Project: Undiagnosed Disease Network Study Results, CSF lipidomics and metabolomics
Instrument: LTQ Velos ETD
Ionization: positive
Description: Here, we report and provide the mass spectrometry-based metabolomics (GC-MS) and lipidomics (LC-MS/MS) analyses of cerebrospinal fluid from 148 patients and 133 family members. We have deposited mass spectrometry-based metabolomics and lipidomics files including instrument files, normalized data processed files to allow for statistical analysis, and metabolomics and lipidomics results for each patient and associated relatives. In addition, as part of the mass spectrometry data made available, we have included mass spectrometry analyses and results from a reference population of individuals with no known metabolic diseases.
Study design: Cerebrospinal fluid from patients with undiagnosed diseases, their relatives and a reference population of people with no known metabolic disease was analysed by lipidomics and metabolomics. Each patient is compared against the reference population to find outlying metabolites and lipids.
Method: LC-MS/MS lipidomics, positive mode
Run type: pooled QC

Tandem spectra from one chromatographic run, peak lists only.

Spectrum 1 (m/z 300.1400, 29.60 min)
strong (>30%): 240.906 242.178 245.143 265.068
medium (5-30%): 195.839 199.213 212.111 216.044 232.168 243.124 244.216 282.093 283.037

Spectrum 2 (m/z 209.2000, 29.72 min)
strong (>30%): 149.033 166.937 191.055
medium (5-30%): 139.108 182.197
weak (<5%): 152.199

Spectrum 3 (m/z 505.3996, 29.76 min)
strong (>30%): 445.258 447.071 487.370 488.317
medium (5-30%): 253.138 387.222 388.352 389.218 389.838 392.834 420.044 420.917 446.311 448.214 451.502 469.078 496.809 497.506

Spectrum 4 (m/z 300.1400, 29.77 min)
strong (>30%): 120.118 245.102 282.130 283.171
medium (5-30%): 99.138 139.079 199.099 212.186 239.740 242.964 252.021 270.174

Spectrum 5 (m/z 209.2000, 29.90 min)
strong (>30%): 148.995 167.039 191.015
medium (5-30%): 100.119 139.129
weak (<5%): 153.201

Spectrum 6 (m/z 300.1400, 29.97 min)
strong (>30%): 245.120 256.302 260.087 282.264 283.236
medium (5-30%): 131.021 170.942 200.176 212.036 215.033 255.147 259.194
weak (<5%): 178.844 244.163

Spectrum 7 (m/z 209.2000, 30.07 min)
strong (>30%): 149.028 166.995 191.050
medium (5-30%): 100.127 139.115 182.226

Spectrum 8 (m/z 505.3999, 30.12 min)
strong (>30%): 420.778 445.080 446.058 447.113 463.346 470.178 487.509 488.423 496.893
medium (5-30%): 252.928 385.294 387.168 388.954 419.651 449.157 467.266 496.264 497.546

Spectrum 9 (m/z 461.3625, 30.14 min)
strong (>30%): 85.097 99.091 141.091 155.138 289.065 303.104 307.163
medium (5-30%): 83.099 113.123 149.017 321.172 401.161 403.156 443.277

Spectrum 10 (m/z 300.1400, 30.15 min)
strong (>30%): 240.731 245.152 282.304 283.258
medium (5-30%): 108.016 149.055 158.993 166.091 183.929 226.026 227.137 232.004 241.982 256.185 272.092

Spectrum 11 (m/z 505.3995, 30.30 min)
strong (>30%): 253.086 387.140 445.195 446.470 447.190 463.229 487.354 488.246 497.113
medium (5-30%): 323.154 329.304 364.966 389.961 420.132 421.094 448.219 469.569 495.999

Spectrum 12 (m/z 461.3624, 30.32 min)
strong (>30%): 85.108 99.099 141.084 155.116 289.061 303.131 307.164
medium (5-30%): 113.120 149.044 321.207 401.140 403.077 443.125

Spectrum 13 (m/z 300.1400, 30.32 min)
strong (>30%): 171.060 241.096 244.989 281.197
medium (5-30%): 157.001 215.061 240.156 257.217 259.201

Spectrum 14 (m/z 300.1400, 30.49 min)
strong (>30%): 300.143
medium (5-30%): 243.077 282.255 283.305
weak (<5%): 143.164 169.137 188.054 195.230 210.090 232.990 240.082 241.237 242.066 245.155 253.303 254.262 268.334

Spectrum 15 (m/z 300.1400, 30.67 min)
strong (>30%): 140.132 143.144 245.095
medium (5-30%): 134.057 170.870 239.972 259.126 282.042

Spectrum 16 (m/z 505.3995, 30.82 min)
strong (>30%): 445.239 447.290 487.408 488.307 496.882
medium (5-30%): 253.090 267.165 387.225 389.273 401.976 419.998 420.948 437.249 446.538 463.233 469.273 471.421 497.500

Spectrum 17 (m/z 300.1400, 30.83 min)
strong (>30%): 245.183
medium (5-30%): 98.045 107.970 114.150 171.141 182.053 189.003 240.002 240.937 242.919 258.147 259.019 282.297 283.230
weak (<5%): 244.180

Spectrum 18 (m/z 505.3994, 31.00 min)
strong (>30%): 387.197 445.127 447.109 487.402 488.254 496.926
medium (5-30%): 371.326 389.093 417.131 420.968 423.188 428.039 446.120 449.050 462.286 463.372 469.268 496.053

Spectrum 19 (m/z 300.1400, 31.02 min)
strong (>30%): 240.183 245.107 282.210 283.008
medium (5-30%): 171.058 225.173 239.031 240.844 254.311 259.918

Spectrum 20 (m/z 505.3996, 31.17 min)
strong (>30%): 445.304 447.192 487.365 488.337 496.970
medium (5-30%): 253.073 385.406 387.117 389.093 417.199 420.335 421.126 446.101 449.044 461.305 463.052 470.063 497.598

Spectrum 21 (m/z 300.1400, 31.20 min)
strong (>30%): 203.026 240.087 242.944 244.892 282.089 283.065
medium (5-30%): 258.009 260.082 262.095 264.070

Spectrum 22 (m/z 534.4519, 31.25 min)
strong (>30%): 186.020 256.176 377.101 416.157 448.886 474.259 475.076 476.340 477.079 516.622 517.387 525.165
medium (5-30%): 256.946 415.207 417.038 447.232 452.465 499.240

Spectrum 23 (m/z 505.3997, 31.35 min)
strong (>30%): 387.189 445.103 446.134 447.114 447.759 470.442 487.437 488.407 496.877
medium (5-30%): 332.845 389.102 394.055 419.961 421.004 422.995 431.918 462.061 469.099

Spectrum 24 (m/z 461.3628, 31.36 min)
strong (>30%): 85.092 99.053 141.083 155.083 289.019 303.142 307.088 321.129
medium (5-30%): 83.043 113.148 148.982 401.106 403.123 443.262

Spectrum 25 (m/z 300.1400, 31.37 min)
strong (>30%): 240.124 245.145 282.252 283.264
medium (5-30%): 134.051 157.939 171.056 241.202 261.920
weak (<5%): 107.888

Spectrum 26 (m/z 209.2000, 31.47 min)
strong (>30%): 149.050 166.993 190.998
medium (5-30%): 139.108 153.177

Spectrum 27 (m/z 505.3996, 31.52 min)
strong (>30%): 387.046 389.066 445.141 447.269 487.368 488.306
medium (5-30%): 336.216 341.309 343.301 390.114 420.082 420.993 423.013 433.236 443.723 446.499 449.365 497.395

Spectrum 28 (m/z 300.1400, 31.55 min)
strong (>30%): 232.270 240.172 243.131 245.221 254.220 283.248
medium (5-30%): 99.090 127.035 168.095 170.954 178.111 222.057 229.066 241.036 255.209 258.163 258.845 271.105

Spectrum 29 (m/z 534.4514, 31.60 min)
strong (>30%): 186.127 256.263 417.138 449.026 474.425 475.158 476.211 477.133 516.499 517.290 525.588
medium (5-30%): 377.318 419.220 447.487 453.223 460.225 492.167 493.284

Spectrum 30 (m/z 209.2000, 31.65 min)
strong (>30%): 148.965 166.940 182.188 191.038
medium (5-30%): 139.056

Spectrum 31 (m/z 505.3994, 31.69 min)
strong (>30%): 447.116 487.252 488.346 496.875 505.405
medium (5-30%): 253.061 329.202 379.286 387.228 419.698 420.809 443.267 445.048 446.220 448.093 463.079 464.155 476.992

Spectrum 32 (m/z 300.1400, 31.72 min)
strong (>30%): 82.976 211.059 245.149 282.172 283.227
medium (5-30%): 69.025 170.090 171.013 176.914 192.861 195.089 244.305 254.278 273.205

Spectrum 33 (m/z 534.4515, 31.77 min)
strong (>30%): 186.040 474.293 475.198 476.229 477.078 516.238 517.319 525.467
medium (5-30%): 377.196 415.090 416.062 417.092 448.769 449.678 452.343 490.992 493.174 499.295

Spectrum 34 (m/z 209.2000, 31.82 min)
strong (>30%): 149.038 167.004 191.073
medium (5-30%): 139.055 182.161
weak (<5%): 153.171

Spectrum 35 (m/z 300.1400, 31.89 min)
strong (>30%): 188.983 240.014 245.107 256.161 283.188
medium (5-30%): 93.119 142.001 204.206 253.091 257.028 258.941 284.038
weak (<5%): 241.301

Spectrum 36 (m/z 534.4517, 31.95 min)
strong (>30%): 517.323 534.453
medium (5-30%): 186.102 256.316 377.282 417.171 418.201 419.130 448.971 461.168 474.135 475.092 476.289 477.234 493.257 499.110 516.348 525.875

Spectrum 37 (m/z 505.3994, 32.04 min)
strong (>30%): 252.986 420.206 445.234 446.029 447.127 447.839 469.357 487.434 488.365 496.994
medium (5-30%): 174.109 369.960 379.192 386.293 387.279 389.388 420.955 460.174

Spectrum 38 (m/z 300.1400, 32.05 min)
strong (>30%): 240.076 245.144 256.177 283.316
medium (5-30%): 113.986 169.054 171.164 206.189 225.789 245.876 257.124 265.201

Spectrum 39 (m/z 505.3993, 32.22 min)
strong (>30%): 445.241 446.215 447.185 487.350 488.279 497.103
medium (5-30%): 252.861 283.139 385.263 387.167 389.099 406.377 421.000 422.977 448.037 464.206 468.113 469.215

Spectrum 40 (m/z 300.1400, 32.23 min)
strong (>30%): 222.857 245.098 282.286 283.344
medium (5-30%): 67.091 168.166 190.084 196.157 214.970 240.225 240.896 241.920 254.976 264.119

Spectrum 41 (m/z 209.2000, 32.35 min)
strong (>30%): 149.034 166.962 182.229 191.037

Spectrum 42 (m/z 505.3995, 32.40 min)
strong (>30%): 387.112 389.090 419.894 421.054 445.257 446.792 487.331 488.292 497.192
medium (5-30%): 253.083 428.332 437.197 447.467 449.449 463.230 469.263 470.275 496.126

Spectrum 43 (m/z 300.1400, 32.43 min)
strong (>30%): 300.143
medium (5-30%): 171.138 240.088 245.132 257.141 263.296
weak (<5%): 81.104 166.079 168.120 178.178 189.119 204.101 215.268 243.263 245.880 256.084 282.195

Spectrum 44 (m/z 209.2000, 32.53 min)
strong (>30%): 149.012 167.060 182.176 191.034
medium (5-30%): 139.122 153.191

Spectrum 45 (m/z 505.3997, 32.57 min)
strong (>30%): 421.030 445.194 446.270 447.223 448.143 463.163 487.359 488.290 497.236
medium (5-30%): 309.079 365.230 387.156 408.281 419.905 459.046 461.303 464.187 496.293

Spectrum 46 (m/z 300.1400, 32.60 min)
strong (>30%): 154.997 185.071 214.826 245.118 265.112 283.235
medium (5-30%): 193.175 282.304

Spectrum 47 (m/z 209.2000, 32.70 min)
strong (>30%): 148.965 167.021 182.234 191.016
medium (5-30%): 100.114 139.155

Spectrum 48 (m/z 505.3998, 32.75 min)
strong (>30%): 253.081 389.048 445.373 447.163 487.292 488.236 496.823 497.490
medium (5-30%): 227.959 331.030 371.082 387.325 420.029 420.953 423.673 448.001 462.459 470.553

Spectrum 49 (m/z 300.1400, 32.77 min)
strong (>30%): 242.162 245.045 282.340
medium (5-30%): 168.131 171.064 185.048 209.228 217.008 230.185 240.238 243.013 268.286

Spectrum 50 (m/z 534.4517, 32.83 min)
strong (>30%): 186.035 377.137 416.272 449.094 453.196 473.948 475.085 477.168 498.106 499.113 516.565 517.488
medium (5-30%): 256.239 449.957 452.231 476.148 518.417 525.659

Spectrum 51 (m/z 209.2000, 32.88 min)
strong (>30%): 148.998 166.974 182.198 190.995
medium (5-30%): 139.068

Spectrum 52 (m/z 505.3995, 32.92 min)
strong (>30%): 445.057 447.237 487.371 488.398 496.865 505.392
medium (5-30%): 174.120 253.054 387.135 393.302 394.348 417.329 420.887 423.314 446.163 469.413 486.551 497.503

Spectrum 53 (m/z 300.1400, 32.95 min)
strong (>30%): 142.104 179.021 244.262 257.875 283.229
medium (5-30%): 82.993 170.958 178.087 199.135 226.207 241.906 245.051 254.185 255.164 259.066 264.052

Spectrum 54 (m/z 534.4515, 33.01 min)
strong (>30%): 186.086 256.239 417.313 418.134 449.081 453.090 474.327 475.233 476.184 477.262 516.419 517.336
medium (5-30%): 391.089 419.167 493.303 498.101 525.600 528.228

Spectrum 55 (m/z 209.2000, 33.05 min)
strong (>30%): 149.012 167.027 182.212 191.086
medium (5-30%): 139.089 152.092 153.169

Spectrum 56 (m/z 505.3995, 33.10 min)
strong (>30%): 387.102 420.976 445.180 446.126 447.163 487.429 488.370 496.932
medium (5-30%): 252.994 268.906 282.959 342.418 384.147 389.083 419.806 448.230 469.239 470.121

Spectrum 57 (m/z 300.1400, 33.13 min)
strong (>30%): 168.017 171.021 199.157 240.209 242.060 245.174 283.142
medium (5-30%): 138.842 212.166 258.180

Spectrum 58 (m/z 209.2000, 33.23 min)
strong (>30%): 149.023 167.035 190.997
medium (5-30%): 139.112 182.235
weak (<5%): 166.157

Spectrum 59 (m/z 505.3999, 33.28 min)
strong (>30%): 445.085 487.394 505.405
medium (5-30%): 253.018 387.069 420.956 446.192 447.183 448.174 460.956 461.993 463.321 469.558 488.456 497.079
weak (<5%): 345.288 416.395 441.057

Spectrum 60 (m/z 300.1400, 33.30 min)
strong (>30%): 159.898 245.233 256.120 283.302
medium (5-30%): 123.095 140.106 180.154 214.005 215.107 240.168 258.173 263.196 282.320

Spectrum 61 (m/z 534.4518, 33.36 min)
strong (>30%): 185.994 256.186 377.230 448.844 474.297 475.279 477.189 516.222 517.250 525.458
medium (5-30%): 417.079 418.182 419.196 450.021 452.288 476.126 492.034 499.277

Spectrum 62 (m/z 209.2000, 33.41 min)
strong (>30%): 149.002 166.947 182.133 191.001
medium (5-30%): 139.153 153.082

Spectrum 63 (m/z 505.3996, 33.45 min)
strong (>30%): 387.214 445.118 446.026 447.270 487.402 488.188 496.851
medium (5-30%): 253.121 334.172 385.287 387.952 388.989 417.002 417.868 419.789 421.056 443.164 464.142

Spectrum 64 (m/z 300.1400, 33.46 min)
strong (>30%): 240.247 243.054 249.256
medium (5-30%): 167.946 171.133 202.235 214.188 241.117 241.964 245.290 272.176 281.223 283.212

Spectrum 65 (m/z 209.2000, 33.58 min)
strong (>30%): 149.000 167.000 182.236 191.017
medium (5-30%): 139.102

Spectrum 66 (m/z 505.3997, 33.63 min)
strong (>30%): 420.703 447.107 487.356 488.281 496.819
medium (5-30%): 252.980 311.054 329.170 387.052 431.193 437.174 444.455 445.171 446.105 448.210 465.118 469.206 497.507

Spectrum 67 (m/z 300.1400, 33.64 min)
strong (>30%): 282.111 283.292
medium (5-30%): 142.182 214.952 240.162 245.176 255.041 257.212

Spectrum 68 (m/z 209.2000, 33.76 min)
strong (>30%): 149.009 166.996 182.182 191.016
medium (5-30%): 100.078 139.119 153.192 166.148

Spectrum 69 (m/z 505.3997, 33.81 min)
strong (>30%): 447.079 487.335 496.912
medium (5-30%): 266.895 341.301 373.058 385.086 387.148 388.390 389.109 419.797 421.026 445.281 448.031 461.110 462.126 467.216 488.230

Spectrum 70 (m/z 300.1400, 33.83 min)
strong (>30%): 69.102 239.004 241.073 242.172 243.019 245.268 282.257 283.142
medium (5-30%): 168.090 170.959

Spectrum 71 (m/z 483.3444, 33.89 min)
strong (>30%): 483.341
weak (<5%): 283.264 329.173 343.280 422.982 424.109 425.281 465.399 466.444 474.911

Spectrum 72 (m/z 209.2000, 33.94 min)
strong (>30%): 149.057 167.042 182.187 190.989
medium (5-30%): 100.087 139.183 153.136

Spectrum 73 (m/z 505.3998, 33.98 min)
strong (>30%): 445.362 447.230 487.351 488.301 496.883
medium (5-30%): 253.056 298.890 306.120 387.070 388.000 419.909 420.718 446.530 448.180 462.180 463.119 469.422 489.006

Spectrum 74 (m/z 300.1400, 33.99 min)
strong (>30%): 91.126 108.043 254.010 270.222 283.223
medium (5-30%): 170.952 185.086 215.076 240.014 241.175 245.110 258.857 266.280
